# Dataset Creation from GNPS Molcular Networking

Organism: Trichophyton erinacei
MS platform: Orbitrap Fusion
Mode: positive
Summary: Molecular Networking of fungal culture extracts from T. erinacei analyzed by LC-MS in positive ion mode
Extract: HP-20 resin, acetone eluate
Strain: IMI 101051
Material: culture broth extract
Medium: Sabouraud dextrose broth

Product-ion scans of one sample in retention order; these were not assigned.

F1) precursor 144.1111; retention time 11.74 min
(59.991, 8)
(88.123, 100)
(98.090, 85)
(99.044, 2)
(102.085, 6)

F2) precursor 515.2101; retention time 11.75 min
(168.062, 5)
(170.110, 4)
(170.994, 5)
(188.147, 32)
(203.138, 12)
(217.067, 4)
(231.156, 17)
(245.150, 20)
(273.111, 43)
(274.084, 7)
(316.266, 21)
(344.090, 42)
(345.174, 13)
(402.131, 100)
(403.125, 23)
(472.188, 8)
(497.246, 14)
(498.151, 35)

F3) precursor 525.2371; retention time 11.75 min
(353.123, 17)
(395.219, 14)
(407.353, 14)
(412.087, 19)
(454.161, 34)
(466.112, 14)
(478.078, 15)
(479.051, 24)
(480.195, 22)
(481.238, 26)
(482.236, 18)
(489.270, 25)
(496.185, 16)
(497.195, 40)
(498.117, 19)
(506.202, 53)
(507.202, 100)
(508.153, 91)

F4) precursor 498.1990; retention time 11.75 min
(328.112, 5)
(338.230, 3)
(378.031, 4)
(384.090, 2)
(385.135, 6)
(413.156, 3)
(414.978, 11)
(427.130, 3)
(436.147, 2)
(441.188, 54)
(442.240, 6)
(453.215, 23)
(469.449, 2)
(470.225, 100)
(471.135, 6)
(479.255, 5)
(480.207, 16)
(481.183, 6)

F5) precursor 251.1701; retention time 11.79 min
(93.994, 21)
(139.023, 38)
(165.049, 4)
(166.121, 5)
(167.002, 8)
(182.013, 4)
(195.071, 9)
(205.159, 100)
(206.048, 27)
(207.105, 5)
(207.972, 7)
(209.078, 6)
(221.146, 6)
(222.057, 7)
(223.187, 30)
(224.038, 8)
(232.039, 4)
(233.058, 12)

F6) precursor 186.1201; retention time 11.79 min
(141.061, 4)
(143.106, 29)
(144.041, 2)
(158.050, 100)
(159.078, 9)
(168.107, 2)
(169.080, 16)
(170.052, 2)

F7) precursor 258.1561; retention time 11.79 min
(172.078, 4)
(186.120, 31)
(187.104, 5)
(188.057, 3)
(198.109, 6)
(199.127, 10)
(200.099, 6)
(210.135, 2)
(212.091, 100)
(213.155, 11)
(222.132, 7)
(228.115, 10)
(229.143, 4)
(230.128, 8)
(231.114, 5)
(239.168, 3)
(240.101, 56)
(241.092, 8)

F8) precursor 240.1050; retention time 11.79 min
(159.986, 8)
(169.089, 2)
(170.152, 3)
(172.068, 18)
(184.129, 8)
(194.128, 4)
(195.026, 4)
(196.137, 3)
(197.099, 3)
(198.069, 10)
(199.082, 2)
(211.159, 3)
(212.116, 100)
(213.083, 11)
(222.117, 22)
(223.045, 11)

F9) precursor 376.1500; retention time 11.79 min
(171.045, 31)
(199.123, 9)
(242.192, 19)
(305.172, 100)
(306.096, 93)
(307.158, 16)
(317.150, 9)
(329.192, 13)
(330.184, 40)
(333.124, 13)
(343.124, 9)
(347.206, 25)
(348.212, 31)
(357.104, 42)
(358.081, 29)
(359.170, 9)
(360.144, 65)
(361.185, 18)

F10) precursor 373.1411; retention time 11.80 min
(260.150, 4)
(285.068, 5)
(300.122, 3)
(310.143, 12)
(311.237, 3)
(313.172, 3)
(327.144, 18)
(328.159, 12)
(329.128, 4)
(330.227, 4)
(338.166, 5)
(343.158, 100)
(344.094, 12)
(345.116, 23)
(346.161, 16)
(355.162, 16)
(356.147, 24)
(357.285, 4)

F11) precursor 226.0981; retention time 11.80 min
(167.075, 3)
(169.093, 10)
(180.065, 100)
(181.078, 17)
(198.104, 18)
(199.077, 3)

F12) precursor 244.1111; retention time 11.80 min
(141.040, 4)
(169.057, 3)
(170.091, 13)
(180.110, 21)
(181.138, 4)
(198.170, 100)
(199.131, 15)
(202.054, 4)
(216.129, 31)
(217.098, 7)
(226.074, 62)
(227.040, 10)

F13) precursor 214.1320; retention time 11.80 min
(129.017, 2)
(155.988, 6)
(158.047, 2)
(168.102, 100)
(169.125, 14)
(186.076, 33)
(186.925, 4)
(196.018, 3)

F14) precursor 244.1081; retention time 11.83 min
(172.088, 27)
(173.125, 8)
(174.071, 2)
(198.017, 21)
(199.117, 100)
(200.111, 30)
(201.074, 3)
(216.062, 46)
(217.044, 7)
(226.045, 5)
(227.087, 3)

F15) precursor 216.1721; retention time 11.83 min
(72.074, 56)
(82.072, 12)
(99.031, 11)
(117.020, 21)
(128.119, 24)
(128.825, 4)
(167.943, 4)
(169.017, 4)
(170.161, 24)
(171.116, 8)
(172.209, 9)
(173.117, 18)
(180.035, 18)
(188.096, 100)
(189.108, 13)
(198.115, 37)
(199.106, 11)
(200.042, 5)

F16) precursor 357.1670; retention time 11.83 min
(236.092, 12)
(243.056, 19)
(283.067, 5)
(293.961, 6)
(296.196, 6)
(297.206, 7)
(298.236, 7)
(309.096, 13)
(311.182, 42)
(312.286, 21)
(313.102, 5)
(315.164, 6)
(316.037, 5)
(327.064, 8)
(329.189, 100)
(330.110, 20)
(339.152, 73)
(340.130, 29)

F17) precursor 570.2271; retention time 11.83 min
(329.130, 10)
(395.207, 8)
(409.122, 5)
(436.157, 8)
(438.152, 8)
(445.151, 8)
(454.192, 100)
(455.218, 26)
(499.247, 6)
(509.258, 9)
(524.153, 7)
(527.231, 12)
(534.195, 21)
(542.196, 10)
(543.191, 5)
(551.254, 17)
(552.250, 59)
(553.190, 15)

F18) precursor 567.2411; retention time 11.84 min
(423.031, 12)
(436.224, 10)
(469.016, 9)
(501.229, 18)
(504.096, 13)
(519.156, 9)
(520.159, 8)
(521.213, 23)
(522.123, 21)
(523.192, 13)
(524.328, 15)
(531.226, 10)
(532.180, 17)
(539.241, 34)
(540.144, 21)
(549.182, 100)
(550.117, 85)
(551.128, 11)

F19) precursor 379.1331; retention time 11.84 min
(243.064, 100)
(244.079, 44)
(245.057, 5)
(275.223, 4)
(319.046, 3)
(332.103, 3)
(360.151, 3)
(361.210, 5)
(362.160, 26)
(363.076, 3)

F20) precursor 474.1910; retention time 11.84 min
(195.112, 7)
(330.150, 6)
(331.174, 3)
(342.107, 11)
(343.158, 5)
(384.188, 3)
(396.197, 12)
(408.156, 3)
(426.073, 9)
(427.141, 5)
(428.122, 4)
(429.194, 6)
(438.221, 4)
(445.178, 4)
(446.191, 5)
(455.212, 11)
(456.217, 100)
(457.188, 21)

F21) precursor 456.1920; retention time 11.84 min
(144.045, 13)
(199.154, 10)
(258.110, 27)
(297.146, 28)
(313.167, 56)
(314.125, 17)
(325.009, 12)
(382.202, 20)
(392.198, 43)
(393.244, 10)
(396.162, 21)
(408.165, 100)
(409.125, 29)
(410.231, 34)
(420.174, 18)
(428.156, 15)
(438.216, 41)
(439.146, 21)

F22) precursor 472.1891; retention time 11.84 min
(195.077, 45)
(314.072, 32)
(341.175, 30)
(342.127, 67)
(343.235, 12)
(344.086, 15)
(383.131, 9)
(412.101, 13)
(413.105, 9)
(424.163, 11)
(426.173, 30)
(427.174, 24)
(428.170, 15)
(436.210, 11)
(444.178, 26)
(445.138, 41)
(454.200, 100)
(455.208, 95)

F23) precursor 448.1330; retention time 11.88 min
(291.059, 22)
(292.102, 6)
(308.066, 6)
(309.087, 10)
(333.182, 6)
(334.092, 10)
(335.080, 4)
(387.134, 7)
(388.076, 8)
(402.153, 9)
(403.181, 8)
(405.170, 64)
(406.136, 14)
(419.147, 6)
(420.123, 8)
(429.161, 100)
(430.150, 77)
(431.129, 15)

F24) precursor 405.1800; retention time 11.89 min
(263.099, 6)
(263.985, 2)
(289.977, 2)
(291.122, 36)
(292.065, 6)
(308.126, 4)
(309.086, 4)
(359.165, 13)
(360.041, 5)
(386.157, 4)
(387.143, 100)
(388.104, 33)

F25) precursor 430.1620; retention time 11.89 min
(275.078, 11)
(290.103, 49)
(291.079, 33)
(292.114, 19)
(315.103, 13)
(316.110, 19)
(333.121, 17)
(384.156, 29)
(385.090, 20)
(386.144, 10)
(387.251, 9)
(388.117, 100)
(389.148, 22)
(402.182, 70)
(403.148, 26)
(411.097, 9)
(412.142, 49)
(413.082, 13)

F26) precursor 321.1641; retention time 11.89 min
(128.126, 100)
(129.174, 4)
(162.094, 2)
(166.172, 4)
(208.107, 31)
(209.009, 2)
(257.240, 4)
(275.140, 96)
(276.165, 16)
(285.090, 2)
(303.217, 77)
(304.123, 10)

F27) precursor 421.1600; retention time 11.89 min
(261.037, 5)
(263.065, 5)
(275.148, 7)
(277.187, 12)
(278.124, 4)
(289.124, 8)
(290.121, 6)
(306.004, 5)
(307.122, 23)
(325.163, 5)
(334.133, 5)
(375.097, 100)
(376.114, 32)
(393.166, 66)
(394.190, 18)
(403.128, 60)
(404.156, 40)
(405.116, 6)

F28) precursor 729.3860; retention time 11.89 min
(514.321, 3)
(559.296, 2)
(601.324, 3)
(616.288, 5)
(627.451, 2)
(658.295, 2)
(684.390, 2)
(701.367, 18)
(702.342, 7)
(711.291, 100)
(712.335, 30)

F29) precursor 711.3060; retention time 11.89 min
(406.196, 17)
(434.240, 34)
(449.197, 11)
(453.223, 13)
(506.170, 25)
(524.282, 12)
(553.223, 73)
(554.210, 13)
(581.221, 32)
(582.270, 12)
(598.297, 25)
(600.281, 12)
(640.290, 37)
(641.437, 11)
(683.390, 82)
(684.411, 23)
(693.332, 100)
(694.293, 40)

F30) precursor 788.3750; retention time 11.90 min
(318.255, 3)
(403.201, 3)
(431.202, 3)
(488.272, 5)
(489.271, 3)
(573.305, 35)
(574.282, 15)
(583.255, 3)
(601.297, 100)
(602.297, 32)
(714.355, 3)
(771.333, 3)
(772.300, 2)

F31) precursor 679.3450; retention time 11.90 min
(397.183, 18)
(459.362, 25)
(461.149, 16)
(485.232, 15)
(535.108, 28)
(554.262, 21)
(579.240, 16)
(591.313, 28)
(612.091, 24)
(633.187, 16)
(634.365, 33)
(635.265, 64)
(642.233, 26)
(651.107, 31)
(660.278, 60)
(661.234, 100)
(662.236, 45)
(669.574, 33)

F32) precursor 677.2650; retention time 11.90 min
(451.155, 13)
(512.130, 15)
(546.315, 11)
(563.059, 17)
(602.289, 11)
(610.089, 12)
(615.095, 15)
(630.020, 13)
(632.140, 19)
(633.164, 14)
(641.317, 39)
(642.287, 17)
(647.178, 12)
(649.173, 16)
(658.182, 57)
(659.228, 100)
(660.245, 44)
(667.659, 11)

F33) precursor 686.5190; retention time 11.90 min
(417.974, 14)
(485.119, 10)
(509.253, 15)
(560.200, 18)
(570.109, 10)
(586.179, 10)
(600.157, 10)
(603.225, 27)
(648.745, 16)
(650.966, 36)
(659.264, 24)
(660.671, 17)
(667.492, 22)
(668.174, 40)
(669.497, 21)
(672.137, 20)
(677.077, 66)
(677.788, 100)

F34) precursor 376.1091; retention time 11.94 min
(171.082, 40)
(199.074, 19)
(242.070, 29)
(243.141, 12)
(261.124, 9)
(305.157, 100)
(306.155, 55)
(329.133, 14)
(330.114, 21)
(331.133, 10)
(345.138, 10)
(347.179, 20)
(348.104, 18)
(357.232, 23)
(358.192, 27)
(359.161, 8)
(360.120, 86)
(361.142, 19)

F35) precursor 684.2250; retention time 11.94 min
(428.162, 10)
(474.177, 10)
(481.184, 9)
(569.265, 10)
(583.390, 10)
(612.222, 9)
(618.212, 11)
(636.205, 10)
(638.328, 10)
(639.277, 15)
(648.184, 38)
(649.100, 11)
(656.210, 15)
(657.217, 13)
(665.343, 11)
(666.202, 100)
(667.111, 58)
(668.392, 12)

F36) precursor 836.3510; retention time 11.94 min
(284.299, 10)
(286.189, 9)
(287.267, 6)
(381.142, 6)
(399.235, 100)
(400.058, 18)
(438.374, 7)
(456.154, 55)
(551.195, 13)
(579.305, 7)
(664.471, 5)
(666.348, 73)
(667.314, 12)
(703.293, 15)
(721.260, 19)
(722.302, 6)
(739.268, 13)
(818.282, 6)

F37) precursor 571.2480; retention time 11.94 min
(286.101, 5)
(422.111, 4)
(450.041, 5)
(458.228, 11)
(468.307, 11)
(474.123, 3)
(478.110, 7)
(494.730, 3)
(496.209, 48)
(497.196, 5)
(507.391, 18)
(525.248, 15)
(526.150, 3)
(535.237, 40)
(536.222, 3)
(543.207, 42)
(553.165, 100)
(554.194, 18)

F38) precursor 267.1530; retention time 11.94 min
(137.143, 4)
(140.152, 4)
(154.100, 6)
(168.037, 18)
(168.998, 3)
(180.081, 100)
(181.011, 9)
(182.115, 6)
(199.049, 4)
(211.258, 10)
(222.012, 3)
(223.124, 14)
(224.040, 3)
(238.057, 11)
(239.082, 49)
(240.099, 8)
(249.076, 8)
(253.018, 3)

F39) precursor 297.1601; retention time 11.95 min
(134.097, 20)
(194.044, 28)
(223.144, 18)
(224.040, 14)
(226.150, 14)
(235.114, 87)
(236.183, 28)
(250.039, 40)
(251.149, 66)
(252.073, 35)
(253.043, 19)
(254.166, 19)
(268.101, 100)
(269.123, 90)
(270.107, 59)
(278.200, 44)
(279.186, 50)
(280.078, 39)

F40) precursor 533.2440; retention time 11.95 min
(323.155, 12)
(374.149, 11)
(389.171, 25)
(402.215, 20)
(419.206, 23)
(455.237, 18)
(473.232, 17)
(477.261, 10)
(486.263, 12)
(487.261, 27)
(490.155, 11)
(497.179, 29)
(504.195, 16)
(505.178, 52)
(506.268, 18)
(514.199, 37)
(515.196, 100)
(516.185, 52)

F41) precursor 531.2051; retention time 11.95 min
(247.083, 11)
(290.087, 22)
(291.091, 66)
(291.983, 19)
(366.104, 10)
(387.152, 13)
(388.083, 33)
(389.221, 18)
(484.159, 19)
(485.124, 24)
(486.190, 28)
(487.175, 36)
(488.133, 11)
(503.217, 29)
(504.228, 23)
(513.184, 100)
(514.169, 66)
(515.291, 11)

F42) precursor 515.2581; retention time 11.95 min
(353.170, 25)
(386.385, 17)
(388.843, 12)
(445.231, 13)
(467.190, 26)
(468.213, 29)
(469.139, 34)
(472.503, 12)
(479.394, 12)
(483.403, 22)
(485.110, 35)
(486.965, 100)
(496.109, 22)
(497.245, 76)
(498.264, 16)
(498.972, 12)
(501.035, 24)
(506.579, 23)

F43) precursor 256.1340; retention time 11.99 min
(130.115, 12)
(168.116, 90)
(184.140, 4)
(188.097, 2)
(194.130, 2)
(196.156, 100)
(200.115, 12)
(210.166, 77)
(212.172, 6)
(213.137, 2)
(214.112, 29)
(227.054, 8)
(228.106, 5)
(238.160, 25)

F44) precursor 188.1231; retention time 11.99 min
(144.073, 13)
(146.061, 100)
(147.023, 6)
(160.044, 2)
(170.054, 5)

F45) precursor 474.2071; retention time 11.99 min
(330.151, 6)
(342.189, 3)
(384.098, 5)
(396.184, 15)
(397.214, 4)
(408.211, 6)
(426.102, 8)
(427.121, 4)
(428.096, 4)
(429.153, 3)
(438.123, 6)
(445.197, 6)
(446.157, 7)
(447.153, 3)
(455.259, 12)
(456.228, 100)
(457.177, 19)
(457.982, 4)

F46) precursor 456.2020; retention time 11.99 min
(144.109, 15)
(199.155, 8)
(258.123, 16)
(297.153, 14)
(313.199, 45)
(314.089, 11)
(325.065, 9)
(382.229, 17)
(392.164, 27)
(393.098, 7)
(396.168, 23)
(408.192, 100)
(409.134, 19)
(410.206, 24)
(420.151, 19)
(428.254, 6)
(438.255, 39)
(439.200, 11)

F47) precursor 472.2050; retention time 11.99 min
(325.151, 14)
(328.205, 19)
(329.092, 13)
(341.051, 19)
(341.999, 13)
(353.044, 11)
(359.187, 12)
(401.137, 12)
(407.128, 14)
(426.063, 13)
(427.220, 19)
(428.196, 17)
(429.161, 14)
(443.335, 14)
(444.225, 38)
(445.197, 32)
(454.188, 100)
(455.186, 83)

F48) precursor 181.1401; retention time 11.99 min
(70.096, 7)
(86.082, 33)
(96.132, 16)
(111.076, 3)
(113.010, 6)
(124.154, 4)
(125.069, 19)
(136.105, 6)
(138.073, 17)
(139.067, 100)
(140.072, 8)
(153.145, 61)
(154.102, 4)
(163.098, 2)
(164.075, 7)
(165.113, 4)

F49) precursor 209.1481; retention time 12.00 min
(125.081, 9)
(126.143, 6)
(140.027, 23)
(149.048, 10)
(155.119, 10)
(163.153, 27)
(164.049, 58)
(165.105, 11)
(166.033, 15)
(167.028, 12)
(179.197, 6)
(180.187, 31)
(181.167, 67)
(182.087, 13)
(190.004, 8)
(191.093, 100)
(192.049, 37)
(195.087, 9)

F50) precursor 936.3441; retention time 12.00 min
(598.241, 12)
(733.284, 12)
(751.300, 13)
(766.615, 11)
(789.290, 18)
(820.372, 12)
(821.265, 15)
(839.225, 34)
(862.176, 11)
(865.382, 13)
(882.204, 23)
(883.379, 13)
(892.340, 15)
(900.302, 27)
(908.295, 52)
(917.338, 25)
(918.195, 100)
(919.428, 29)

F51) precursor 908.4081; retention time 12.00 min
(481.148, 6)
(608.202, 5)
(642.437, 4)
(730.928, 8)
(742.435, 5)
(755.346, 5)
(766.979, 5)
(806.138, 4)
(811.302, 19)
(837.595, 5)
(839.313, 100)
(840.227, 13)
(858.378, 5)
(863.009, 9)
(864.223, 5)
(889.291, 4)
(890.202, 21)
(891.201, 9)

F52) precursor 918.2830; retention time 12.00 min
(451.300, 11)
(479.234, 24)
(638.360, 15)
(658.107, 14)
(673.502, 14)
(674.301, 14)
(774.242, 12)
(788.284, 13)
(829.083, 13)
(842.925, 11)
(855.743, 15)
(871.575, 19)
(881.343, 32)
(899.244, 100)
(900.327, 51)
(901.572, 26)
(902.472, 11)
(903.604, 11)

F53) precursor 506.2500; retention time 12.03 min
(171.112, 4)
(233.215, 4)
(261.101, 7)
(318.135, 50)
(319.160, 8)
(336.153, 8)
(403.199, 56)
(404.154, 14)
(431.201, 100)
(432.200, 20)
(488.203, 6)

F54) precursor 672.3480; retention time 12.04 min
(318.164, 6)
(431.238, 15)
(457.301, 12)
(502.298, 5)
(516.322, 7)
(541.282, 5)
(544.276, 25)
(545.269, 6)
(559.240, 37)
(560.215, 8)
(570.267, 5)
(601.261, 11)
(627.323, 15)
(628.329, 7)
(644.359, 100)
(645.355, 28)
(654.301, 76)
(655.279, 26)

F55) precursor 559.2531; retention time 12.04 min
(188.157, 4)
(318.116, 7)
(335.229, 7)
(367.309, 3)
(403.332, 5)
(412.299, 6)
(431.204, 13)
(446.173, 33)
(447.188, 10)
(488.155, 4)
(514.198, 27)
(515.282, 4)
(530.263, 3)
(531.281, 100)
(532.220, 24)
(540.386, 3)
(541.239, 45)
(542.343, 13)

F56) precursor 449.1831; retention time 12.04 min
(171.077, 18)
(205.109, 2)
(273.174, 18)
(279.136, 81)
(280.133, 11)
(317.230, 2)
(318.121, 100)
(319.140, 18)
(336.214, 12)
(337.156, 2)
(403.208, 3)
(404.168, 2)
(420.188, 2)
(430.174, 3)
(431.291, 18)
(432.280, 2)

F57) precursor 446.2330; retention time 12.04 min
(171.195, 4)
(188.123, 12)
(242.111, 7)
(299.067, 24)
(305.131, 5)
(318.108, 8)
(333.115, 23)
(334.163, 5)
(344.127, 9)
(375.141, 8)
(400.195, 3)
(401.163, 10)
(402.212, 4)
(417.350, 3)
(418.213, 100)
(419.230, 22)
(428.165, 46)
(429.162, 12)

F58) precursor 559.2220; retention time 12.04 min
(387.156, 16)
(431.224, 20)
(445.104, 11)
(446.155, 35)
(447.158, 14)
(488.242, 13)
(489.268, 10)
(513.231, 14)
(514.199, 27)
(515.173, 10)
(516.286, 12)
(522.224, 10)
(530.158, 11)
(531.271, 75)
(532.284, 17)
(540.234, 36)
(541.178, 100)
(542.231, 60)

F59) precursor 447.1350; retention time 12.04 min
(291.079, 8)
(308.062, 9)
(332.129, 9)
(333.213, 10)
(334.080, 10)
(400.298, 14)
(401.211, 13)
(402.217, 23)
(403.187, 8)
(404.109, 10)
(405.164, 39)
(418.168, 10)
(419.168, 19)
(420.157, 16)
(428.229, 38)
(429.187, 100)
(430.154, 57)
(431.174, 11)

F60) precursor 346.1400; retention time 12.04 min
(230.070, 2)
(239.168, 2)
(268.168, 3)
(317.213, 36)
(318.141, 100)
(319.102, 20)
(328.021, 3)

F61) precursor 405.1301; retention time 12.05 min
(263.023, 6)
(264.126, 4)
(289.192, 4)
(290.068, 4)
(291.083, 29)
(292.117, 4)
(308.160, 5)
(309.154, 5)
(315.103, 2)
(358.171, 3)
(359.141, 14)
(360.057, 6)
(376.180, 3)
(377.019, 2)
(386.219, 4)
(387.100, 100)
(388.125, 27)
(389.161, 4)

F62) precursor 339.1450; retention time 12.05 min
(180.150, 55)
(194.181, 8)
(208.107, 7)
(226.118, 3)
(240.155, 100)
(241.086, 3)
(265.170, 3)
(291.094, 3)
(292.221, 6)
(293.159, 30)
(294.056, 5)
(308.098, 3)
(309.190, 5)
(310.096, 8)
(311.179, 20)
(312.103, 5)
(320.093, 9)
(321.150, 14)

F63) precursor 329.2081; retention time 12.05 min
(148.124, 11)
(195.168, 24)
(216.234, 41)
(230.162, 33)
(241.120, 100)
(242.119, 16)
(243.037, 12)
(281.087, 17)
(283.147, 25)
(284.038, 13)
(285.109, 10)
(293.223, 28)
(294.162, 10)
(301.183, 27)
(302.238, 10)
(310.076, 8)
(311.160, 95)
(312.108, 26)

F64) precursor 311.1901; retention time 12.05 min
(164.101, 16)
(198.048, 14)
(212.043, 16)
(226.071, 17)
(240.061, 24)
(241.887, 13)
(242.965, 16)
(248.152, 12)
(263.278, 17)
(265.109, 19)
(266.106, 60)
(267.134, 14)
(282.271, 21)
(283.154, 80)
(284.149, 24)
(292.197, 16)
(293.107, 100)
(294.150, 52)

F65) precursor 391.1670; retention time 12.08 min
(260.018, 4)
(261.136, 5)
(278.080, 3)
(297.134, 12)
(298.149, 4)
(327.228, 4)
(342.374, 2)
(343.131, 100)
(344.139, 27)
(345.151, 76)
(346.146, 21)
(347.147, 3)
(362.158, 30)
(363.135, 13)
(364.168, 6)
(372.134, 8)
(373.111, 24)
(374.089, 8)

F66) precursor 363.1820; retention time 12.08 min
(229.035, 9)
(250.138, 10)
(273.136, 16)
(274.148, 38)
(277.105, 63)
(278.025, 26)
(290.140, 8)
(303.227, 8)
(306.028, 10)
(307.165, 12)
(318.100, 16)
(319.189, 9)
(335.118, 19)
(336.195, 10)
(344.129, 16)
(345.148, 100)
(346.124, 47)
(347.128, 10)

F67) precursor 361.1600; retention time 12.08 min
(213.979, 4)
(230.191, 4)
(245.219, 4)
(248.092, 5)
(264.953, 4)
(273.152, 100)
(274.110, 12)
(274.953, 5)
(276.063, 4)
(290.101, 5)
(292.170, 4)
(306.016, 6)
(316.070, 4)
(316.968, 6)
(333.135, 5)
(334.067, 6)
(343.202, 20)
(344.170, 11)

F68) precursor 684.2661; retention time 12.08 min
(524.177, 10)
(609.492, 8)
(618.164, 17)
(623.042, 9)
(624.241, 12)
(630.286, 11)
(631.236, 10)
(638.192, 17)
(639.481, 18)
(640.501, 18)
(641.247, 11)
(648.197, 25)
(656.298, 12)
(660.275, 9)
(665.448, 12)
(666.252, 100)
(667.252, 48)
(675.874, 10)

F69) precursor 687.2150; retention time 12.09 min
(555.169, 15)
(573.307, 16)
(596.300, 22)
(603.749, 19)
(615.114, 23)
(624.246, 27)
(630.665, 16)
(640.222, 24)
(641.178, 16)
(642.194, 36)
(651.321, 24)
(658.238, 44)
(659.124, 26)
(668.257, 100)
(669.254, 99)
(670.187, 29)
(677.458, 18)
(678.150, 17)

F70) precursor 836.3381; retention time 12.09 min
(266.225, 11)
(381.000, 14)
(387.039, 11)
(399.095, 88)
(400.164, 10)
(438.155, 15)
(456.343, 12)
(493.316, 21)
(506.154, 12)
(523.006, 13)
(579.362, 20)
(582.170, 8)
(666.318, 100)
(667.402, 10)
(707.319, 14)
(721.185, 16)
(722.392, 12)
(724.321, 8)

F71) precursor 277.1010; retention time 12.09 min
(119.040, 6)
(130.115, 8)
(132.085, 17)
(144.070, 45)
(145.089, 6)
(158.067, 60)
(159.023, 5)
(178.122, 6)
(186.118, 8)
(206.088, 5)
(232.169, 11)
(248.170, 7)
(249.178, 8)
(250.119, 4)
(258.160, 4)
(259.126, 69)
(260.092, 100)
(261.103, 15)

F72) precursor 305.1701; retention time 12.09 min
(164.084, 14)
(227.208, 19)
(244.076, 13)
(245.132, 12)
(248.953, 12)
(258.125, 41)
(259.089, 45)
(260.050, 62)
(261.053, 39)
(262.066, 35)
(263.069, 19)
(275.142, 12)
(276.137, 90)
(277.102, 100)
(278.115, 40)
(286.182, 43)
(287.142, 51)
(288.168, 38)

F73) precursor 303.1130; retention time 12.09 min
(155.956, 7)
(177.068, 5)
(229.088, 6)
(230.184, 7)
(231.974, 6)
(243.168, 6)
(247.141, 10)
(256.116, 10)
(257.122, 31)
(258.020, 14)
(259.224, 7)
(260.011, 8)
(261.092, 20)
(274.147, 6)
(275.134, 100)
(276.078, 40)
(285.125, 37)
(286.124, 24)

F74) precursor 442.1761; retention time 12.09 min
(257.073, 39)
(309.160, 20)
(325.187, 21)
(327.254, 12)
(353.109, 91)
(354.124, 11)
(394.092, 51)
(395.144, 13)
(396.205, 16)
(397.123, 13)
(398.133, 15)
(399.203, 11)
(406.206, 14)
(407.257, 10)
(414.191, 55)
(415.203, 25)
(424.130, 100)
(425.102, 48)
